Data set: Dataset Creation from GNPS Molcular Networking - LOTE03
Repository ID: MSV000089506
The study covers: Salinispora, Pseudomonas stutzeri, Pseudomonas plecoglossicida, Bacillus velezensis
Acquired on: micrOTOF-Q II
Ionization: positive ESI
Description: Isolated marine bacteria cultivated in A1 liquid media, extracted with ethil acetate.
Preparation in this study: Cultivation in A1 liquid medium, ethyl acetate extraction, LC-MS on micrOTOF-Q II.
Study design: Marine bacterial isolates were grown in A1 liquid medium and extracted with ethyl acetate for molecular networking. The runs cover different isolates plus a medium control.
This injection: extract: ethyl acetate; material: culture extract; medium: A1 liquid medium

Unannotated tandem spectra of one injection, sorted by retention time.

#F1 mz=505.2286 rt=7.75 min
strong [>30%] | 418.1969; 505.2267
medium [5-30%] | 137.0242; 369.2106; 370.2149; 419.2016
weak [<5%] | 112.1075; 282.1820; 487.2137

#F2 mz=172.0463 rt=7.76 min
strong [>30%] | 104.0413; 112.0152; 113.0362
medium [5-30%] | 96.0331; 97.9913; 100.0104; 100.0994; 114.0285; 128.0676; 145.0201; 172.0434

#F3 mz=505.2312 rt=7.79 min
strong [>30%] | 418.1946; 505.2277
medium [5-30%] | 137.0227; 369.2138; 419.2000; 487.2098
weak [<5%] | 282.1836; 420.1941

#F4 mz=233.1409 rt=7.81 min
strong [>30%] | 99.9838; 103.0443; 104.0413; 108.0660; 109.0204; 116.0793; 118.0749; 120.0705; 121.0779; 129.0947; 130.0611; 148.0779; 153.0795
medium [5-30%] | 92.0393; 106.0538; 114.9842; 115.0720; 125.0809; 131.1067; 132.0470; 155.8351; 176.0384; 219.1637; 229.2400

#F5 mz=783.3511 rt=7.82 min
strong [>30%] | 328.1322; 573.2195; 574.2144; 591.2258; 592.2304; 614.2504; 615.2626
medium [5-30%] | 121.0740; 269.1089; 287.0995; 288.0952; 293.0591; 310.1270; 319.1395; 338.1148; 351.1663; 352.2739; 366.0461; 368.0110; 372.0453; 383.0302; 383.1058; 399.0883; 404.0995; 409.1891; 411.1098; 433.8909; 477.2172; 478.2546; 500.2512; 501.2511; 505.2439; 575.2053; 576.2007; 593.2306; 616.2337

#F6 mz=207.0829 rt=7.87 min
strong [>30%] | 104.0439; 107.0463
medium [5-30%] | 100.1060; 102.0316; 103.0392; 105.0532; 106.0678; 114.0951; 118.0695; 133.0771; 161.0690
weak [<5%] | 91.0494; 93.0627; 96.0448; 108.0567; 111.0368; 115.0708; 117.0576; 130.0499; 131.0585; 138.1156; 143.0730; 144.0732; 145.0728; 146.0483; 162.0755; 163.1094

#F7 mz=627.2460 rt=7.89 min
strong [>30%] | 283.0674; 372.1078; 373.1170; 417.1095; 418.1104; 458.1395; 493.2163
medium [5-30%] | 264.0492; 281.0606; 284.0859; 296.0797; 301.0761; 306.0820; 311.0904; 324.0969; 347.0592; 370.1100; 371.1233; 374.1087; 400.1151; 404.1025; 409.1154; 412.1290; 413.1357; 414.1128; 415.1011; 416.0817; 419.1312; 420.1162; 474.1785; 492.1999; 494.2014; 515.2136; 516.2175; 517.2405; 609.2253

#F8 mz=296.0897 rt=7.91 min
strong [>30%] | 296.0863
medium [5-30%] | 91.0595; 96.0578; 106.0295; 108.0711; 109.0555; 110.0613; 111.0627; 113.0602; 117.0577; 121.0406; 129.0240; 146.0894; 259.1052; 260.1010; 262.2110; 267.1559; 276.1735; 278.1051; 279.0980; 282.2441; 294.1336
weak [<5%] | 97.0586; 105.0248; 115.0454; 132.0782; 136.0901; 239.2654; 264.1491; 269.1231; 277.0717; 293.7345; 293.9283

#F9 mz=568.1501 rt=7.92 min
strong [>30%] | 270.0335; 296.0139; 358.0217; 361.1343; 372.1089
medium [5-30%] | 109.0344; 118.0655; 268.0391; 271.0294; 273.1212; 297.0996; 297.9798; 299.9922; 300.9195; 306.1015; 309.0451; 312.0877; 317.0687; 332.1206; 333.1462; 337.0428; 339.1147; 345.0739; 356.0973; 357.0539; 358.1231; 359.1558; 373.1131; 392.1726; 408.1283; 413.1304; 417.1249; 418.1009; 428.1613; 523.0794; 566.2365

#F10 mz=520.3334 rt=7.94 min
strong [>30%] | 503.3078; 504.3076
medium [5-30%] | 89.0510; 280.1095; 296.0880; 307.1054; 308.1331; 309.1795; 310.1676; 311.1062; 312.1404; 313.1206; 329.0885; 338.0932; 353.2240; 371.2299; 415.2377; 418.1804; 459.2698; 505.2924; 520.3323
weak [<5%] | 117.0868; 133.0775; 135.0677; 265.1659; 298.1156; 300.1200; 306.0901; 345.1082; 348.0842; 369.0908; 385.1465; 443.2579; 444.1283; 458.1607; 493.1932

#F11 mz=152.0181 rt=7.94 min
strong [>30%] | 107.0452
medium [5-30%] | 91.0322; 92.9699; 93.0616; 94.0730; 97.0254; 106.0599; 108.0515; 119.0252; 122.0929; 134.0450; 135.0981
weak [<5%] | 94.9807

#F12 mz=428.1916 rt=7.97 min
strong [>30%] | 410.1748; 428.1860
medium [5-30%] | 268.0744; 269.1113; 279.1334; 291.1434; 313.1092; 321.1014; 339.0875; 349.0812; 372.0991; 383.1599; 426.1820
weak [<5%] | 115.0065; 130.0838; 135.0656; 149.0803; 257.1030; 261.0963; 277.2208; 292.1270; 295.2370; 301.7662; 307.0720; 310.1293; 312.1750; 314.0728; 320.0263; 360.0129; 364.0870; 367.1042; 371.0956; 378.1577; 392.1440; 411.1854; 413.1628

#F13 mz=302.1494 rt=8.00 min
strong [>30%] | 284.1316; 302.1464
medium [5-30%] | 118.0632; 130.0637; 145.0645; 256.1407; 272.0795; 282.1368; 283.1041; 285.1296; 285.2543; 300.1411
weak [<5%] | 90.0264; 97.0334; 98.0493; 103.0512; 104.0482; 109.0376; 113.1187; 114.0374; 115.0466; 120.1009; 121.0807; 122.0580; 141.0692; 144.0478; 267.1223; 269.1050; 274.1154; 274.1713; 276.1037; 276.2815; 285.9929; 286.1563; 287.0950

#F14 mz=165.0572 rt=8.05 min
strong [>30%] | 91.0487; 119.0453; 147.0489
medium [5-30%] | 92.0506; 94.0282; 95.0516; 102.0643; 104.0348; 105.0630; 108.0316; 110.0783; 117.0530; 120.0263; 150.1066
weak [<5%] | 99.8583

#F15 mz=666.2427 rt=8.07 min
strong [>30%] | 648.2194
medium [5-30%] | 111.0548; 112.1198; 277.1172; 280.1147; 299.1370; 303.2178; 321.1207; 330.1083; 337.1381; 361.0977; 362.1019; 383.1101; 426.1218; 432.1927; 475.1617; 495.1302; 530.2281; 531.2234; 647.2541; 649.2463; 650.2429; 651.2302; 652.2393; 666.2429
weak [<5%] | 98.0967; 268.0099; 302.1311; 339.0028; 347.3591; 360.1208; 378.1294; 393.1611; 420.9437; 434.1484; 663.1774

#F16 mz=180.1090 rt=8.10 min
strong [>30%] | 91.0464; 103.0501; 121.0619
medium [5-30%] | 93.0599; 94.0574; 102.0410; 104.0508; 110.0511; 116.0470; 118.0563; 122.0619
weak [<5%] | 92.0413; 98.9899; 102.9162; 105.0673; 106.0522; 107.0386; 109.0460; 117.0690; 138.0835; 138.1459; 145.0540; 147.1420

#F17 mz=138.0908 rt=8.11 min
strong [>30%] | 92.0443; 120.0430
medium [5-30%] | 93.0451; 94.0626; 123.0723
weak [<5%] | 119.9437; 123.8924

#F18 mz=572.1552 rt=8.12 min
strong [>30%] | 437.1372; 528.1471; 572.1582
medium [5-30%] | 107.0588; 120.0814; 272.0604; 274.1013; 284.0883; 286.1069; 287.1131; 288.0305; 289.0220; 291.1078; 296.1527; 300.1312; 315.1225; 329.1142; 332.0210; 335.0775; 338.1323; 345.0981; 348.0222; 352.1463; 355.0363; 359.1288; 361.0706; 373.1012; 393.1096; 427.2125; 428.1289; 435.1842; 471.0757; 493.0871; 552.2549; 555.2031; 557.2488

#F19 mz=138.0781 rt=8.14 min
strong [>30%] | 92.0392; 120.0405
medium [5-30%] | 91.0505; 93.0511; 110.0789; 121.0409
weak [<5%] | 121.1107

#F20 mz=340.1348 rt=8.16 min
strong [>30%] | 320.1952; 338.2046; 340.1343
medium [5-30%] | 96.0838; 98.0595; 104.9911; 107.1280; 108.0414; 111.0346; 116.0339; 117.0503; 134.0585; 255.1759; 263.0761; 265.1093; 275.1252; 275.2157; 278.0720; 278.1763; 279.1076; 280.0868; 280.1665; 292.1241; 293.1220; 295.0795; 296.1332; 297.1218; 303.0581; 304.1495; 307.1658; 321.1137; 321.2070; 322.0909; 323.0977; 324.1134; 325.1695

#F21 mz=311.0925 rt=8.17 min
strong [>30%] | 311.0963
medium [5-30%] | 107.0596; 134.0599; 263.1031; 293.1451; 294.1165; 295.1062; 309.1250
weak [<5%] | 92.0291; 102.0550; 118.1049; 120.0371; 121.0416; 123.0733; 128.0805; 132.0378; 148.0825; 166.0417; 187.1104; 230.8372; 248.0889; 266.1609; 269.1320; 270.1135; 275.1206; 276.1170; 277.1205; 277.2211; 278.9821; 282.0868; 283.1053; 289.1733; 291.1134; 292.1716; 296.1510; 301.6734

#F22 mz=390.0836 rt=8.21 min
strong [>30%] | 103.0464; 271.0268; 388.1769
medium [5-30%] | 89.0387; 101.0566; 119.0553; 120.0416; 121.0591; 123.0761; 129.0458; 130.0726; 149.0183; 150.0320; 252.1240; 264.0887; 268.0514; 272.0329; 272.1237; 273.0361; 275.1295; 291.2507; 293.1356; 303.1240; 309.0920; 311.1624; 316.0955; 318.0834; 334.0963; 335.1620; 342.2055; 346.1496; 347.1480; 371.0865; 371.2657; 372.0981; 373.1337

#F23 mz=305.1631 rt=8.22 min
strong [>30%] | 119.0578; 288.0341; 289.0956; 303.1479
medium [5-30%] | 96.0402; 97.0218; 103.0483; 105.0665; 107.0545; 109.0499; 116.0631; 117.0584; 120.0508; 122.0067; 130.0748; 132.0792; 146.0841; 174.0587; 207.7601; 241.0855; 259.0875; 260.0506; 260.1358; 261.1342; 262.0804; 269.1032; 270.7820; 272.1382; 273.1232; 275.0541; 276.1617; 277.0311; 286.1301; 287.1012; 290.0357; 291.1156

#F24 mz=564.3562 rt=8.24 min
strong [>30%] | 356.0619; 547.3264; 564.3598
medium [5-30%] | 120.0755; 133.0711; 268.0689; 282.0328; 288.0451; 289.1129; 291.0665; 295.0540; 309.1954; 311.0620; 321.0763; 328.0711; 329.0765; 333.1071; 340.1283; 341.0829; 352.1020; 353.2213; 357.0671; 397.0926; 431.1542; 436.1130; 441.2647; 474.1782; 477.1847; 492.1912; 493.2016; 510.2356; 518.2121; 521.2068; 538.2073; 548.3315; 549.3395

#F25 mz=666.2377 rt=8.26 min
strong [>30%] | 648.2344; 649.2261
medium [5-30%] | 277.1183; 325.0665; 339.0569; 341.0686; 343.0990; 357.0666; 409.1507; 454.1049; 455.1142; 472.1199; 530.2305; 646.2122; 647.2144; 650.2084; 666.2458
weak [<5%] | 258.0301; 282.0010; 283.0150; 315.1169; 324.0851; 326.1260; 340.0605; 354.1298; 355.0930; 400.1343; 423.1759; 427.1462; 437.1115; 456.1200; 457.1171; 473.1431; 495.1424; 629.1318; 664.2534

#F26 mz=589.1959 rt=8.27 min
strong [>30%] | 99.0462; 284.0951; 285.0713; 294.1396; 295.0760; 299.0842; 300.0867; 303.0653; 308.1034; 309.0723; 324.1066; 326.1481; 336.1486; 337.0997; 339.1508; 347.0929; 350.0576; 351.0673; 353.1084; 354.1696; 363.1597; 371.1132; 379.0897; 380.0768; 394.0993; 397.1966; 418.1890; 493.2014; 494.1808; 494.2820; 495.2683; 516.2419; 553.1142; 573.2157; 586.2773; 587.1926

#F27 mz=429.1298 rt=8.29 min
strong [>30%] | 293.1115
medium [5-30%] | 294.1121; 429.1314
weak [<5%] | 94.0588

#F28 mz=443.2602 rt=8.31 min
strong [>30%] | 98.0524; 130.0628; 233.1150; 274.1490; 344.0732; 381.1231; 441.1760
medium [5-30%] | 107.0538; 121.0378; 131.0446; 134.0490; 145.0608; 263.1129; 264.0437; 265.0730; 268.0732; 275.1587; 285.1387; 297.1042; 300.0951; 301.0744; 311.1029; 327.0670; 332.0560; 337.1905; 382.1491; 386.1502; 389.1555; 395.0707; 399.1046; 400.0138; 401.1105; 423.1235; 424.0594; 425.1445; 428.1607

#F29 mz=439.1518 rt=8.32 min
strong [>30%] | 95.0041; 98.0889; 100.0651; 110.0440; 120.0507; 134.0608; 151.1227; 263.1191; 265.0810; 267.0942; 268.1401; 269.1382; 272.0778; 274.1035; 276.1363; 278.0487; 280.1884; 307.0790; 323.1089; 326.2105; 331.1353; 333.0908; 342.1197; 344.1003; 355.0800; 377.0457; 378.1079; 381.1393; 388.1019; 391.2403; 392.1475; 397.0691; 400.2370; 406.1655; 419.1886; 437.1856

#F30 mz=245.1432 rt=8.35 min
strong [>30%] | 103.0504; 120.0771
medium [5-30%] | 98.0503; 104.0550; 121.0810; 137.0670; 154.0745
weak [<5%] | 91.0453; 97.0366; 105.0666; 112.0228; 125.0676; 153.0673

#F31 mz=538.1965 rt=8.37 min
strong [>30%] | 120.0719; 282.1654; 283.0942; 291.2378; 292.1118; 293.0987; 294.0852; 295.1021; 296.0931; 297.0964; 317.1396; 322.1079; 324.1120; 326.0447; 328.0880; 329.0812; 330.0741; 336.0907; 347.1283; 370.1333; 375.1598; 378.1870; 521.4255; 522.2960; 536.1838
medium [5-30%] | 108.0736; 268.1155; 273.1067; 274.0982; 277.1257; 288.0983; 343.1456; 363.1008; 369.0860; 406.2609; 474.1515

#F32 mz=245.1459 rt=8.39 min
strong [>30%] | 103.0501; 120.0777
medium [5-30%] | 91.0471; 98.0505; 104.0540; 105.0637; 112.0246; 121.0803; 125.0691; 153.0654; 154.0734
weak [<5%] | 97.0404; 131.0475; 137.0675

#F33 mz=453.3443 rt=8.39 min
strong [>30%] | 453.3428
medium [5-30%] | 100.1058; 120.0774; 154.0717; 245.1290; 435.3299; 436.3340
weak [<5%] | 91.0497; 98.0590; 99.0533; 103.0516; 105.0641; 110.0582; 111.0393; 112.0230; 114.0918; 121.0768; 125.0696; 128.0635; 131.0497; 138.1275; 153.0660; 211.1463; 326.2722; 336.2328

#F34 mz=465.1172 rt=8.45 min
strong [>30%] | 120.0795; 123.0509; 136.0403; 293.0840; 463.2004
medium [5-30%] | 105.0622; 112.1079; 121.0758; 137.0194; 148.0829; 150.0523; 178.0460; 245.1205; 267.0855; 275.1213; 281.1164; 284.1097; 295.0896; 299.0992; 300.1398; 301.0878; 303.1145; 320.1009; 321.1668; 327.0780; 329.1070; 348.0999; 367.1523; 383.1367; 387.1545; 432.1945; 446.1641; 447.1716; 448.1586; 448.3186; 463.0756

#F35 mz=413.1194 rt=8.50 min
strong [>30%] | 107.0928; 274.1865; 295.1034; 300.1109; 335.1337; 348.1334; 354.1286; 385.3701; 393.1759; 396.1599; 411.1744
medium [5-30%] | 105.0408; 110.0331; 111.0537; 123.0579; 128.0510; 262.1865; 273.1095; 275.1039; 277.0946; 278.0857; 283.1821; 294.1160; 296.1258; 313.0923; 319.1566; 322.2054; 338.0801; 339.1655; 364.1043; 365.0444; 366.1151; 392.1482; 397.1590; 410.1504; 411.3784

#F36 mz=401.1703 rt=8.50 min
strong [>30%] | 384.1280
medium [5-30%] | 107.0741; 109.0553; 114.0872; 117.0518; 120.0798; 136.0635; 137.0424; 259.1037; 268.0879; 270.1247; 277.0575; 278.0876; 285.1904; 302.1240; 312.2241; 315.1288; 322.2240; 327.0934; 329.1435; 338.2512; 339.0890; 340.2732; 341.1177; 341.2289; 345.0664; 349.1718; 354.0654; 358.1609; 366.1159; 368.1518; 375.1767; 382.1127; 383.1732; 385.1202; 399.1702

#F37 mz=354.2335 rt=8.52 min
strong [>30%] | 323.0984; 336.1266; 338.1778
medium [5-30%] | 92.0351; 118.0507; 119.0445; 146.0786; 152.0655; 195.1222; 250.1594; 253.0688; 255.0889; 264.1813; 270.0666; 272.0620; 276.1252; 281.0761; 284.1238; 286.1121; 291.0102; 293.1299; 294.0969; 302.9971; 304.0873; 308.1474; 309.1195; 310.1378; 311.1626; 321.0724; 327.1098; 334.1407; 335.0759; 335.1823; 337.1548; 339.1754; 352.1421

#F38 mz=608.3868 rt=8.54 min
strong [>30%] | 591.3582; 592.3551
medium [5-30%] | 309.1963; 310.1886; 327.1882; 330.1358; 348.1364; 353.2016; 366.1006; 397.2271; 430.1503; 504.3127
weak [<5%] | 265.1635; 269.0998; 283.1711; 293.0713; 300.0542; 304.1159; 317.0652; 338.1440; 342.0993; 343.1976; 344.1360; 350.1535; 354.2042; 379.0405; 401.0939; 402.0520; 406.9913; 415.2612; 503.2999; 547.3204; 548.3524; 555.1897; 588.1841; 593.3874

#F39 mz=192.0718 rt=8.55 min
strong [>30%] | 91.0430; 103.0441; 118.0616
medium [5-30%] | 93.0504; 94.0516; 95.0378; 99.0029; 104.0294; 108.0591; 109.0819; 110.0649; 112.9665; 116.0575; 117.0594; 119.0868; 120.0714; 120.1385; 130.0644; 131.0490; 146.0506; 155.1167; 177.0319
weak [<5%] | 117.9445

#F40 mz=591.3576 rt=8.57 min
strong [>30%] | 261.0891; 262.1349; 274.0208; 277.0574; 282.1438; 284.1724; 287.0775; 292.1940; 295.1007; 302.1454; 303.1380; 311.1029; 312.0879; 318.1263; 321.1180; 324.1921; 326.0074; 326.1456; 328.1562; 345.0192; 348.9128; 351.1654; 357.1566; 359.1480; 368.1055; 382.0511; 383.1405; 385.1367; 387.1432; 399.1497; 409.1636; 451.0199; 504.3004; 538.2285; 574.1705; 576.2626
